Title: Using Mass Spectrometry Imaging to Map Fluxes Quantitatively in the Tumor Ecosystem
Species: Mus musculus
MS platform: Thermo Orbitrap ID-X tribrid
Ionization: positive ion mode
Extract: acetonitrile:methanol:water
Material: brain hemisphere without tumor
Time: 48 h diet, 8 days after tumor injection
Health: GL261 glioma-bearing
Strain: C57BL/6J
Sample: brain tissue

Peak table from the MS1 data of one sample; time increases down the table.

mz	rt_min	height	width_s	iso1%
113.107	6.88	5.1e3	29	-
240.142	6.88	4.4e3	31	-
786.185	6.91	1.1e4	7	-
308.085	6.91	1.1e4	44	-
114.091	6.91	1.0e4	24	-
106.086	6.91	4.5e3	31	-
582.061	6.94	5.5e4	9	12
159.074	6.94	4.4e4	9	21
284.053	6.94	1.7e4	18	-
137.044	6.94	1.6e4	11	-
166.086	6.94	1.4e4	9	-
638.056	6.94	1.3e4	9	-
158.154	6.94	1.3e4	15	-
178.993	6.94	1.2e4	7	-
115.087	6.94	1.0e4	17	-
135.029	6.94	9.6e3	9	-
260.053	6.94	7.8e3	7	-
237.054	6.94	5.0e3	7	-
204.086	6.97	6.7e4	7	-
104.037	6.97	2.5e4	18	-
262.103	6.97	2.1e4	13	-
241.049	6.97	1.6e4	9	-
113.071	6.97	1.5e4	13	-
116.071	6.97	1.2e4	9	-
152.055	6.97	8.4e3	9	-
131.118	6.97	7.9e3	35	-
70.065	6.97	7.3e3	7	-
172.143	6.97	7.0e3	11	-
213.073	6.97	5.8e3	9	-
72.081	6.97	5.4e3	35	-
604.043	6.97	5.3e3	7	-
74.060	6.97	4.2e3	31	-
630.071	7.00	2.8e4	7	-
190.107	7.00	1.6e4	24	-
145.134	7.00	1.1e4	28	-
405.010	7.00	7.9e3	7	-
129.066	7.00	7.7e3	26	-
154.061	7.00	4.3e3	9	-
100.112	7.00	3.6e3	13	-
371.036	7.03	6.0e4	8	11
130.048	7.03	4.9e4	13	-
212.043	7.03	3.8e4	8	-
336.140	7.03	2.5e4	9	-
235.092	7.03	1.9e4	9	-
427.032	7.03	1.4e4	8	-
625.115	7.03	1.4e4	9	-
349.045	7.03	1.3e4	9	-
218.113	7.03	1.1e4	8	-
532.121	7.03	9.2e3	8	-
123.055	7.07	3.3e4	24	-
615.155	7.07	2.5e4	13	27
80.049	7.07	2.2e4	17	-
172.144	7.07	2.1e4	11	-
138.049	7.07	1.8e4	9	-
706.066	7.07	1.2e4	8	-
233.067	7.07	1.0e4	11	-
314.108	7.07	9.6e3	13	-
217.082	7.07	8.8e3	9	-
749.108	7.07	8.5e3	8	-
350.051	7.07	7.4e3	15	-
101.071	7.07	6.9e3	13	-
103.075	7.07	6.8e3	9	-
74.096	7.07	6.5e3	11	-
88.039	7.07	6.0e3	9	-
138.043	7.07	6.0e3	9	-
263.111	7.07	5.0e3	8	-
98.060	7.07	3.2e3	33	-
490.073	7.10	6.5e4	9	13
156.075	7.10	5.1e4	9	-
88.111	7.10	3.0e4	30	-
241.125	7.10	1.4e4	11	-
138.055	7.10	1.4e4	7	-
148.072	7.10	8.9e3	11	-
438.842	7.10	7.3e3	13	-
144.066	7.10	6.4e3	15	-
168.065	7.10	5.8e3	20	-
111.055	7.10	5.7e3	17	-
96.044	7.10	5.2e3	42	-
177.160	7.10	5.1e3	13	-
171.149	7.10	5.0e3	96	-
223.119	7.13	3.0e4	11	-
164.008	7.13	2.8e4	9	-
110.070	7.13	2.7e4	11	-
83.060	7.13	2.5e4	11	-
93.045	7.13	1.7e4	15	-
175.083	7.13	1.7e4	13	-
93.040	7.13	1.3e4	9	-
224.103	7.13	1.1e4	11	-
245.042	7.13	8.5e3	9	-
176.055	7.13	6.7e3	13	-
514.837	7.13	6.2e3	11	-
654.770	7.13	4.5e3	9	-
154.086	7.13	3.6e3	15	-
403.004	7.13	2.6e3	9	-
459.903	7.16	5.4e4	13	-
336.894	7.16	3.8e4	18	-
416.861	7.16	3.7e4	13	-
502.945	7.16	2.8e4	15	-
176.971	7.16	2.6e4	17	-
105.045	7.16	2.5e4	111	-
424.065	7.16	2.1e4	11	-
240.003	7.16	1.6e4	9	-
337.980	7.16	1.5e4	9	-
305.027	7.16	1.2e4	17	-
120.966	7.16	1.0e4	13	-
123.964	7.16	9.8e3	26	-
435.957	7.16	8.7e3	7	-
261.985	7.16	7.9e3	9	-
478.999	7.16	7.8e3	9	-
600.922	7.16	7.7e3	13	-
655.857	7.16	7.6e3	11	-
123.080	7.16	7.3e3	35	-
196.961	7.16	6.7e3	7	-
88.076	7.16	6.6e3	28	-
545.987	7.16	6.5e3	13	-
116.011	7.16	6.0e3	9	-
599.836	7.16	5.8e3	15	-
118.123	7.16	5.2e3	39	-
80.024	7.16	4.0e3	26	-
139.050	7.16	3.9e3	11	-
114.055	7.16	3.4e3	40	-
157.074	7.16	3.1e3	7	-
379.936	7.19	3.7e4	18	-
247.129	7.19	3.1e4	9	-
215.103	7.19	2.8e4	11	-
710.075	7.19	1.6e4	9	-
639.124	7.19	1.6e4	17	-
384.150	7.19	1.5e4	13	-
198.076	7.19	1.3e4	11	-
855.066	7.19	1.1e4	7	-
526.014	7.19	9.6e3	9	-
381.022	7.19	8.9e3	9	-
667.033	7.19	7.8e3	7	-
282.118	7.19	7.1e3	13	-
107.008	7.19	6.6e3	9	-
152.070	7.19	5.4e3	17	-
745.913	7.19	4.9e3	9	-
488.003	7.19	4.0e3	13	-
433.886	7.19	3.8e3	9	-
116.143	7.22	3.4e4	37	7
450.019	7.22	2.6e4	15	-
172.072	7.22	7.6e3	17	-
481.884	7.22	5.4e3	17	-
788.955	7.22	5.3e3	11	-
506.014	7.22	4.4e3	11	-
576.976	7.22	4.2e3	7	-
400.244	7.22	3.2e3	15	-
335.074	7.25	3.4e4	9	10
112.050	7.25	2.8e4	9	-
138.091	7.25	1.8e4	13	-
147.120	7.25	1.5e4	6	-
170.092	7.25	1.4e4	15	-
74.096	7.25	7.1e3	13	-
92.032	7.25	5.3e3	17	-
110.060	7.25	4.2e3	31	-
97.076	7.25	2.8e3	20	-
133.080	7.28	2.3e4	9	-
198.095	7.28	1.7e4	11	-
567.970	7.28	7.4e3	18	-
465.078	7.28	7.3e3	9	-
151.096	7.28	4.4e3	47	-
519.869	7.28	4.0e3	17	-
422.979	7.31	1.5e4	20	-
203.085	7.31	1.4e4	35	-
401.918	7.31	1.2e4	15	-
86.096	7.31	1.2e4	21	-
90.091	7.31	1.1e4	15	-
279.047	7.31	1.1e4	7	-
120.066	7.31	1.0e4	17	-
396.861	7.31	9.1e3	11	-
132.056	7.31	8.4e3	46	-
219.097	7.31	7.8e3	13	-
343.012	7.31	7.3e3	15	-
358.876	7.31	7.3e3	15	-
179.048	7.31	6.9e3	6	-
762.600	7.31	6.4e3	20	-
221.077	7.31	5.8e3	22	-
248.088	7.31	5.1e3	9	-
372.045	7.31	3.2e3	13	-
98.984	7.34	3.7e4	9	-
299.970	7.34	3.6e4	22	-
734.570	7.34	2.8e4	26	42
308.085	7.34	2.5e4	15	18
760.585	7.34	2.2e4	20	-
148.059	7.34	1.4e4	15	-
293.084	7.34	1.1e4	7	-
247.042	7.34	1.0e4	9	-
109.028	7.34	9.8e3	9	-
213.095	7.34	9.0e3	24	-
186.078	7.34	8.5e3	28	-
188.070	7.34	8.1e3	15	-
89.060	7.34	7.9e3	21	-
316.894	7.34	7.7e3	13	-
101.071	7.34	6.7e3	17	-
439.903	7.34	6.3e3	13	-
276.144	7.34	5.8e3	94	-
99.055	7.34	5.7e3	36	-
461.885	7.34	4.6e3	11	-
189.123	7.34	3.9e3	48	-
476.827	7.34	3.5e3	7	-
